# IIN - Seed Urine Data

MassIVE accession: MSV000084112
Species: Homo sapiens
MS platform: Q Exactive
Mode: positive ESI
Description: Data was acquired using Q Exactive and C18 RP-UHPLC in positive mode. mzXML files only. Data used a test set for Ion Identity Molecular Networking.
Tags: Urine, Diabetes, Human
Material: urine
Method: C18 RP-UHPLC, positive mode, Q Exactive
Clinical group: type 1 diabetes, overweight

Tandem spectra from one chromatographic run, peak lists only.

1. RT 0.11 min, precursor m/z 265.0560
163.0025 100
144.9919 31
84.9596 14
205.0243 14
181.0129 13
130.0497 10
177.9669 10
116.9970 8
98.9864 6
135.0075 6
61.0400 6
210.0045 4
101.9861 4
151.0755 4
195.9779 4
102.9701 4
177.0300 3
119.9968 3
90.9476 3
120.9806 2
84.0443 2

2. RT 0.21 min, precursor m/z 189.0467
147.0249 100
119.0301 43
165.0355 27
137.0406 24
161.0518 21
179.0624 10
118.0460 8
129.0142 8
148.0259 6
101.0195 5
136.0566 3
120.0310 2

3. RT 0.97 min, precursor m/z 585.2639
188.0704 100
205.0971 36
146.0599 16
189.0739 5
206.1007 3
169.1219 2
144.0804 2

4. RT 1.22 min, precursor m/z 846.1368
213.0068 100
255.0170 66
237.0067 63
353.0181 58
292.9960 55
371.0288 41
311.0067 39
194.9964 37
254.0332 33
283.0125 29
265.0015 29
236.0219 18
330.9964 18
391.0192 13
394.0450 13
278.0328 11
232.9972 10
231.0176 10
349.0074 9
162.9910 9
144.9809 8
275.0086 8
251.0080 5
315.0156 5
334.0234 5
176.9863 4
205.0019 4
186.9905 4
210.0436 4
335.0056 4
214.9853 3
190.9867 3
333.0267 3
256.0211 3
354.0212 3
98.9753 2

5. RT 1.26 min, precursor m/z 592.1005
325.0630 100
118.0650 49
254.0331 47
328.0491 38
236.0222 28
208.0059 26
343.0734 19
310.0384 15
105.0335 14
340.0517 13
190.0497 13
210.0433 12
278.0339 12
341.0570 11
327.0405 10
329.0533 9
413.0426 7
282.0435 5
334.0240 4
268.0409 4
326.0646 3
394.0474 3
192.0321 3
285.0083 3
356.0449 3
206.9970 3
323.0487 3
194.9966 3
218.0112 3
311.0458 3
342.0653 2
226.0164 2
209.9846 2
182.0955 2
162.0551 2
219.0205 2

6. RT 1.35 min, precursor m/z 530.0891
258.0104 100
239.9999 50
325.0524 25
307.0415 25
369.0430 23
351.0323 21
221.9906 3
259.0122 3
114.0663 2
116.0016 2

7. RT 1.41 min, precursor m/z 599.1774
335.0668 100
206.0245 13
152.0318 11
204.0090 7
336.0695 7
248.0346 7
287.0993 5
247.0511 4
293.0556 4

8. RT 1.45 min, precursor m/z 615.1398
258.0103 100
239.9999 49
325.0522 29
307.0418 28
351.0320 24
369.0432 23
259.0747 12
277.0869 10
130.0498 5
259.0155 3
321.0763 3
276.0193 2
432.1099 2

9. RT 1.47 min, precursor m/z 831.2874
259.0750 100
277.0854 73
567.1760 22
344.1283 16
160.0280 10
206.0487 10
192.0329 8
142.0173 6
479.1988 5
523.1872 5
116.0019 4
260.0543 4
395.1275 4
260.0835 4
227.0703 3
345.1094 3
278.0893 3
210.0429 3
134.0121 3
218.0493 3
224.0587 3
377.1186 2
568.1832 2
278.0675 2

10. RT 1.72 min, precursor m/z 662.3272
420.2012 100
244.1692 50
421.2032 13
201.1271 10
199.1113 6
245.1719 3

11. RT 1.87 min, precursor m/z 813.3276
434.2170 100
258.1848 35
435.2204 10
259.1878 3

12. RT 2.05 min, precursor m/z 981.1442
213.0068 100
255.0172 79
237.0067 69
353.0179 57
292.9950 57
391.0184 43
330.9966 39
371.0282 39
311.0066 37
232.9967 35
194.9959 31
265.0009 29
283.0118 28
349.0078 24
275.0071 24
186.9909 19
162.9908 15
144.9806 14
231.0177 14
205.0013 13
190.9864 13
214.9861 12
251.0058 12
303.0004 9
158.9962 9
242.9810 8
321.0127 6
98.9753 6
176.9859 3
273.0287 3
260.9896 3
116.9859 3
291.0172 3
162.9791 3
177.0067 3
372.0296 2

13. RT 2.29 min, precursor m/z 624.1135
252.0175 100
429.0602 67
270.0279 65
234.0072 62
372.0389 36
194.0123 24
309.0384 17
354.0281 15
213.0069 14
226.0387 13
208.0280 10
176.0015 6
215.9963 5
430.0638 5
212.0229 5
328.0491 5
291.0279 4
194.9967 4
315.0152 4
288.0389 3
390.0505 3
253.0228 3
235.0100 3
373.0410 3
310.0384 2
271.0307 2
333.0277 2
314.0334 2
327.0484 2
296.0221 2

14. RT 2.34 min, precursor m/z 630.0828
435.0302 100
389.0247 79
361.0297 57
453.0406 41
350.0136 40
407.0351 32
417.0197 23
331.0189 21
378.0083 11
436.0331 10
359.0134 10
306.0237 9
390.0287 8
434.0342 8
362.0322 7
388.0302 7
360.0352 6
349.0236 6
454.0440 5
351.0171 4
408.0366 4
320.0033 4
334.0191 4
332.0209 3
202.0470 3
270.0280 3
252.0173 3
345.0356 2

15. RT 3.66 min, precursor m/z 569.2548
141.0181 100
159.0287 37
85.0284 24
61.0400 14
177.0392 8
317.0498 5
113.0233 4
83.0856 4
95.0127 3
131.0338 3
103.0389 3
142.0216 3

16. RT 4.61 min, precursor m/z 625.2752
190.9977 100
233.0081 96
205.0135 54
187.0034 52
116.9970 42
135.0074 40
98.9865 32
414.3016 32
114.0662 26
583.2562 26
565.2451 26
209.0083 23
172.9874 13
144.9807 11
435.2044 10
177.0184 9
463.1996 9
214.9980 8
128.9854 8
159.0076 8
98.9752 8
162.9913 8
417.1964 7
275.0197 7
251.0185 7
487.6706 6
339.2686 6
247.0232 6
215.1812 5
226.8542 5

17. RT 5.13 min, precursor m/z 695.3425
349.1435 100
367.1541 38
510.2272 24
224.0591 10
331.1326 10
456.2151 9
385.1435 8
635.3129 7
242.0709 6
350.1475 6
180.1019 5
361.1436 3
372.1612 2

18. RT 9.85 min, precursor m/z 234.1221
174.0900 100
234.1220 67
133.0634 51
191.1163 39
92.0367 28
149.0820 28
164.0933 18
176.0926 17
217.0956 6
148.0740 5
114.0661 5
150.0775 4
150.0891 4
135.0664 4
190.1080 4
65.9850 3
96.8978 2
66.0297 2

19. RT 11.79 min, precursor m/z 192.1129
192.1111 100
146.0963 82
150.1022 45
148.0866 32
133.0762 29
175.0851 26
151.0880 26
146.0598 26
151.0970 26
107.0603 25
176.0814 23
120.0807 23
109.0758 22
174.1027 18
152.0815 18
134.0712 18
149.0823 16
150.0660 15
133.0647 15
105.0697 13
175.0984 12
124.0872 12
175.1231 7
149.0710 6
68.0499 6
150.0771 6
151.1095 6
147.0912 6
110.0714 6
164.1186 6
151.1225 6
151.0509 6
82.0651 5
125.0714 5
134.0969 5
110.0599 5

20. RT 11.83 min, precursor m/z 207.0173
115.9640 100
133.9745 38
184.0015 12
165.1135 7
156.9910 7
148.0868 6
165.9909 6
116.9717 6
190.0970 6
138.9807 5
80.9478 5
166.0970 4
124.0865 4
84.9598 4
155.9749 3
149.0703 3

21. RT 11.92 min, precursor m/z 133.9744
90.0006 100
99.0059 67
89.0019 35
91.0004 30
119.9570 26
98.0071 22
101.0110 19
100.0057 18
117.9593 13
121.9566 7
79.0093 7
118.9602 5
120.9651 5
102.0105 4
113.0164 4
110.0163 3
108.0111 3
88.0145 2
90.0348 2
80.9953 2
70.0040 2

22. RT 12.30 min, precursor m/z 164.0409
141.0249 100
84.9597 49
164.0413 35
135.0075 23
102.9701 14
116.9968 13
61.0400 13
139.0293 10
140.9717 10
118.9674 9
98.9865 9
119.9751 9
113.9637 9
139.9815 8
120.9807 8
132.9690 8
100.0756 7
136.9852 5
56.9652 5
116.9658 5
69.0337 5
120.0807 4
150.9805 4
138.9814 4
147.0456 4
72.9374 4
93.9595 4
153.0184 4
91.9641 3
105.0337 3
106.0369 3
136.0760 3
152.9789 3
140.0300 3
131.9743 3
159.9695 3
